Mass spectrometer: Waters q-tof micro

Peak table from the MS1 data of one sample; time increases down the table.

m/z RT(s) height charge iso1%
763.661 405 3.2e3 1 76
722.507 405 2.2e3 - -
1024.767 405 1.5e3 - -
1004.795 405 5.6e3 - -
738.658 405 2.1e3 - -
764.649 406 3.0e3 - -
550.593 406 2.3e3 - -
369.352 406 1.6e3 - -
852.645 406 2.7e3 1 43
653.652 406 1.3e3 - -
790.559 406 2.4e3 - -
694.679 406 5.0e3 - -
723.730 406 1.4e3 1 69
694.686 406 5.3e3 1 56
852.717 407 1.5e3 - -
721.507 407 3.7e3 - -
912.740 407 3.2e3 1 63
658.645 407 2.0e3 - -
789.674 407 1.3e3 - -
698.636 407 3.4e3 - -
925.740 407 1.6e3 1 52
924.743 408 2.8e3 - -
1000.774 408 2.2e3 1 67
699.622 408 1.6e3 - -
789.694 408 1.3e3 - -
789.664 408 1.6e3 - -
809.601 408 1.5e3 - -
810.605 408 1.3e3 - -
862.710 408 2.1e3 - -
1054.818 409 3.0e3 1 87
840.730 409 1.7e3 - -
859.624 409 1.6e3 1 46
840.714 409 2.5e3 1 46
833.607 409 2.3e3 - -
708.509 410 2.5e3 1 55
326.381 410 1.5e3 - -
226.951 410 1.9e3 - -
886.725 410 6.1e3 1 62
860.711 410 5.7e3 1 55
812.677 411 2.2e3 - -
1078.822 411 1.7e3 - -
858.731 411 2.7e3 - -
813.692 411 1.3e3 - -
678.676 411 5.8e3 1 48
754.693 411 7.5e3 - -
771.573 411 6.4e3 1 41
699.055 412 4.2e3 - -
950.758 412 3.1e3 - -
679.683 412 2.3e3 - -
1016.799 412 1.5e3 - -
859.730 412 1.3e3 - -
788.549 412 1.5e3 - -
951.746 412 1.7e3 - -
815.702 412 1.4e3 - -
750.661 412 1.8e3 1 58
951.760 412 1.7e3 - -
859.737 413 1.4e3 - -
754.708 413 3.0e3 - -
814.694 413 2.1e3 - -
724.642 413 1.7e3 - -
832.714 414 5.8e3 1 48
920.311 414 3.5e3 - -
921.312 414 3.3e3 1 85
1081.839 414 1.8e3 1 33
809.604 414 1.4e3 - -
710.715 414 7.8e3 1 50
690.615 414 6.8e3 - -
696.693 414 2.5e3 - -
788.671 415 6.1e3 1 59
887.690 415 8.0e3 - -
691.618 415 3.7e3 - -
197.082 415 2.2e3 - -
910.757 415 1.8e3 - -
709.514 415 1.4e3 - -
909.742 415 1.3e3 - -
901.647 415 4.2e3 1 54
1002.788 415 2.3e3 1 68
885.678 416 3.2e3 1 63
889.693 416 1.7e3 - -
976.773 416 6.7e3 1 49
1029.811 416 1.9e3 - -
708.507 417 2.1e3 - -
1028.802 417 2.5e3 - -
948.739 417 3.4e3 1 73
819.642 417 2.7e3 - -
664.661 417 2.5e3 - -
722.709 417 2.0e3 1 51
1054.821 418 4.1e3 - -
835.621 418 3.0e3 1 43
686.644 418 4.3e3 1 47
814.690 418 3.4e3 1 63
702.615 418 2.8e3 - -
855.716 418 1.6e3 - -
952.773 418 9.2e3 1 64
646.645 418 3.3e3 1 57
887.696 418 1.8e3 - -
701.615 418 1.8e3 - -
923.753 418 1.7e3 - -
855.728 418 1.6e3 - -
819.655 418 3.1e3 1 48
338.342 418 2.7e3 - -
701.602 418 2.0e3 - -
717.577 418 1.9e3 - -
696.650 418 1.8e3 - -
882.723 418 1.6e3 - -
718.585 418 1.5e3 - -
326.378 418 1.4e3 - -
722.506 419 1.5e3 - -
793.631 419 2.4e3 1 55
871.736 419 2.1e3 - -
810.607 419 2.0e3 1 50
950.758 419 4.9e3 1 54
367.339 420 2.2e3 - -
848.732 420 1.4e3 - -
809.607 420 3.3e3 - -
1080.839 420 2.9e3 - -
708.514 420 2.3e3 - -
964.707 420 1.7e3 - -
923.733 420 3.6e3 - -
721.508 420 3.1e3 - -
896.710 421 6.7e3 1 60
990.720 421 1.3e3 - -
922.726 421 6.2e3 - -
897.711 421 3.7e3 - -
675.591 421 1.3e3 - -
1026.783 421 2.6e3 1 71
326.377 421 1.4e3 - -
338.342 422 2.7e3 - -
1052.802 422 2.6e3 - -
721.500 422 2.2e3 - -
722.524 422 1.4e3 - -
226.951 423 2.0e3 - -
636.662 423 1.9e3 - -
717.600 423 4.4e3 1 57
805.702 423 4.3e3 - -
848.690 423 3.1e3 1 65
721.510 423 2.7e3 - -
1057.859 423 1.8e3 - -
712.645 423 9.5e3 1 47
787.608 423 3.0e3 - -
979.780 423 1.7e3 - -
769.632 424 9.7e3 1 55
792.704 424 4.0e3 1 49
906.849 424 3.2e3 1 86
578.585 424 2.7e3 1 40
766.688 424 9.6e3 1 40
786.608 424 6.7e3 - -
779.686 424 5.5e3 1 64
806.708 424 3.0e3 - -
791.690 424 2.9e3 - -
708.509 424 2.0e3 - -
753.669 424 1.6e3 1 65
733.572 424 5.4e3 1 52
600.567 424 2.1e3 1 45
186.221 424 1.5e3 - -
979.794 424 1.4e3 - -
666.676 425 2.0e3 - -
812.626 425 1.7e3 1 39
1056.836 426 8.7e3 1 71
790.692 426 4.2e3 - -
811.618 426 2.6e3 - -
967.816 426 3.7e3 1 65
831.720 426 1.5e3 - -
885.679 427 2.3e3 - -
858.692 427 5.3e3 1 50
941.779 427 4.0e3 1 52
891.733 427 3.0e3 - -
892.736 427 2.8e3 1 58
877.719 427 2.6e3 - -
167.071 427 2.1e3 - -
664.472 427 1.8e3 - -
922.743 427 1.6e3 - -
833.683 427 7.7e3 1 64
878.734 427 6.1e3 1 60
914.756 427 5.0e3 - -
853.731 427 1.6e3 1 35
940.774 428 5.3e3 - -
966.789 428 2.2e3 - -
952.774 428 1.9e3 1 56
1082.850 428 1.5e3 - -
700.658 428 5.8e3 - -
721.507 428 3.0e3 1 50
915.757 428 2.5e3 - -
902.647 428 1.7e3 - -
660.665 428 6.4e3 1 48
678.675 428 5.0e3 1 49
1028.804 428 4.9e3 1 70
993.810 428 1.3e3 - -
716.632 429 2.7e3 - -
736.727 429 2.2e3 - -
1018.830 429 1.6e3 - -
871.740 429 1.4e3 - -
701.660 429 3.4e3 1 34
866.730 429 2.3e3 - -
897.691 429 1.4e3 - -
791.696 430 2.2e3 - -
861.630 430 1.4e3 - -
845.667 430 2.0e3 - -
1018.814 430 1.7e3 1 58
840.708 430 2.8e3 1 60
994.325 430 2.6e3 - -
708.500 430 1.8e3 - -
791.564 430 1.5e3 - -
867.720 430 1.3e3 1 55
995.327 430 2.8e3 - -
449.274 430 1.6e3 1 29
861.655 430 1.4e3 - -
862.641 430 1.3e3 - -
997.331 431 1.6e3 - -
816.696 431 1.6e3 - -
888.742 431 4.3e3 1 55
886.771 431 2.1e3 - -
887.763 431 1.5e3 - -
847.683 432 1.7e3 - -
818.719 432 1.5e3 - -
892.743 432 1.7e3 - -
918.746 432 1.7e3 - -
779.700 432 1.5e3 - -
575.503 433 6.8e3 - -
547.471 433 4.5e3 1 48
791.558 433 1.5e3 - -
245.227 433 1.5e3 - -
904.655 433 3.6e3 1 25
149.133 433 2.6e3 - -
441.297 433 1.8e3 - -
509.360 433 1.7e3 1 38
919.758 433 1.7e3 - -
395.367 433 1.6e3 - -
866.696 433 3.3e3 - -
263.127 433 2.3e3 - -
925.613 433 1.6e3 1 62
601.512 433 1.5e3 - -
231.210 433 1.5e3 - -
659.503 433 1.4e3 - -
846.681 433 1.3e3 - -
237.112 433 4.0e3 - -
177.164 433 2.9e3 - -
778.690 433 2.7e3 1 64
467.314 433 2.4e3 1 32
713.547 433 2.3e3 - -
217.195 433 2.3e3 1 20
936.777 433 2.2e3 - -
753.674 433 2.2e3 - -
441.301 433 2.0e3 1 26
251.124 433 1.9e3 - -
399.250 433 1.8e3 - -
645.488 433 1.7e3 - -
109.101 433 1.6e3 - -
327.303 433 1.4e3 - -
577.424 433 1.4e3 - -
205.195 433 1.3e3 - -
573.486 434 2.7e3 - -
576.506 434 2.6e3 - -
603.438 434 2.0e3 - -
163.148 434 1.9e3 - -
667.616 434 1.9e3 - -
399.255 434 1.9e3 - -
781.615 434 1.8e3 1 63
726.659 434 4.8e3 - -
752.676 434 3.8e3 1 55
817.709 434 2.5e3 - -
731.616 434 2.4e3 1 57
834.707 434 2.3e3 - -
671.504 434 2.2e3 - -
757.637 434 1.9e3 - -
821.659 434 1.6e3 1 67
259.241 434 1.6e3 - -
1030.820 434 3.4e3 1 60
135.117 434 1.9e3 - -
783.652 434 1.4e3 - -
790.560 434 2.8e3 - -
191.180 434 1.7e3 - -
892.722 434 1.4e3 - -
663.453 434 7.6e3 1 47
161.133 434 3.0e3 - -
1056.836 434 2.5e3 1 85
203.179 434 2.1e3 - -
816.703 435 4.4e3 - -
369.349 435 3.1e3 - -
860.747 435 2.1e3 - -
257.226 435 1.8e3 - -
285.257 435 1.7e3 - -
189.163 435 1.3e3 - -
584.541 436 2.4e3 1 57
175.149 436 2.3e3 - -
1151.042 436 1.8e3 - -
147.117 436 1.6e3 - -
1004.805 436 7.9e3 1 62
1156.002 436 6.7e3 1 73
680.692 436 6.7e3 1 47
589.496 436 2.6e3 - -
681.684 436 1.4e3 1 53
702.673 436 3.2e3 1 42
742.658 437 1.5e3 - -
601.518 437 2.2e3 - -
724.717 437 1.6e3 1 52
909.763 437 2.3e3 - -
957.816 437 2.1e3 - -
898.646 437 1.4e3 - -
873.685 437 3.6e3 - -
842.723 437 4.7e3 - -
950.756 437 4.0e3 1 64
891.748 437 2.3e3 1 61
1028.811 437 1.5e3 - -
883.749 437 1.5e3 - -
985.566 437 1.5e3 - -
864.678 438 1.7e3 - -
868.740 438 4.5e3 1 67
976.769 438 3.6e3 1 85
890.748 438 3.1e3 1 88
874.693 438 2.1e3 - -
881.731 438 1.8e3 - -
918.754 438 1.4e3 - -
843.724 438 2.9e3 1 59
889.673 438 2.4e3 - -
944.773 438 1.8e3 - -
848.684 438 1.7e3 - -
599.503 438 1.7e3 - -
864.653 438 1.8e3 - -
816.707 439 4.3e3 - -
821.661 439 2.5e3 1 57
857.732 439 1.9e3 - -
729.641 439 2.1e3 1 44
837.640 439 2.1e3 1 54
935.785 439 1.9e3 - -
745.617 439 1.8e3 1 62
978.793 439 2.5e3 1 53
889.668 439 2.1e3 1 67
817.711 440 2.1e3 1 46
708.510 440 1.9e3 - -
195.122 440 1.3e3 - -
1058.853 440 8.5e3 1 77
1058.856 440 7.8e3 1 83
924.742 440 3.4e3 1 90
896.770 440 1.7e3 - -
899.704 440 2.2e3 - -
873.688 440 2.0e3 - -
873.700 441 2.2e3 - -
894.756 441 4.4e3 - -
935.770 441 1.3e3 - -
834.721 441 4.0e3 - -
941.695 441 1.4e3 - -
997.795 441 1.4e3 1 56
896.757 441 1.4e3 - -
698.660 442 1.7e3 - -
961.799 442 1.3e3 - -
703.614 442 2.0e3 - -
833.726 442 8.8e3 - -
367.334 442 2.3e3 1 32
996.804 442 2.1e3 - -
863.696 442 1.7e3 1 52
862.711 443 1.8e3 - -
820.735 443 5.9e3 1 52
834.736 443 4.8e3 - -
991.715 443 2.4e3 1 77
971.792 443 4.0e3 1 41
934.881 443 2.2e3 1 67
1007.814 443 1.7e3 - -
975.746 443 2.7e3 1 88
1011.809 443 1.3e3 1 76
1084.865 444 3.0e3 1 95
846.734 444 2.8e3 - -
847.751 444 1.5e3 - -
970.788 444 5.1e3 - -
1007.825 444 1.5e3 - -
949.728 444 1.9e3 - -
1069.339 444 1.4e3 - -
745.631 444 8.0e3 - -
965.702 444 2.3e3 1 92
839.653 444 4.2e3 - -
781.702 444 3.5e3 1 63
997.807 444 1.4e3 - -
1072.347 444 1.3e3 - -
761.607 445 8.1e3 1 49
823.679 445 4.2e3 1 66
944.769 445 4.2e3 1 76
1068.351 445 2.2e3 - -
746.633 445 4.1e3 - -
859.748 445 3.7e3 - -
769.707 445 3.0e3 - -
847.733 445 1.6e3 - -
967.711 445 1.6e3 1 40
847.770 445 1.4e3 - -
846.743 446 4.8e3 - -
840.653 446 2.9e3 - -
885.759 446 2.7e3 1 85
860.752 446 2.1e3 - -
850.691 446 1.6e3 - -
994.819 446 2.4e3 1 93
832.696 446 1.9e3 - -
547.470 446 3.3e3 1 33
603.533 446 3.2e3 1 45
549.488 446 3.1e3 1 45
631.469 446 2.7e3 - -
964.774 446 2.2e3 1 58
604.533 446 1.7e3 - -
708.510 446 1.6e3 - -
1021.842 446 1.5e3 - -
968.805 447 1.0e4 - -
876.704 447 1.6e3 - -
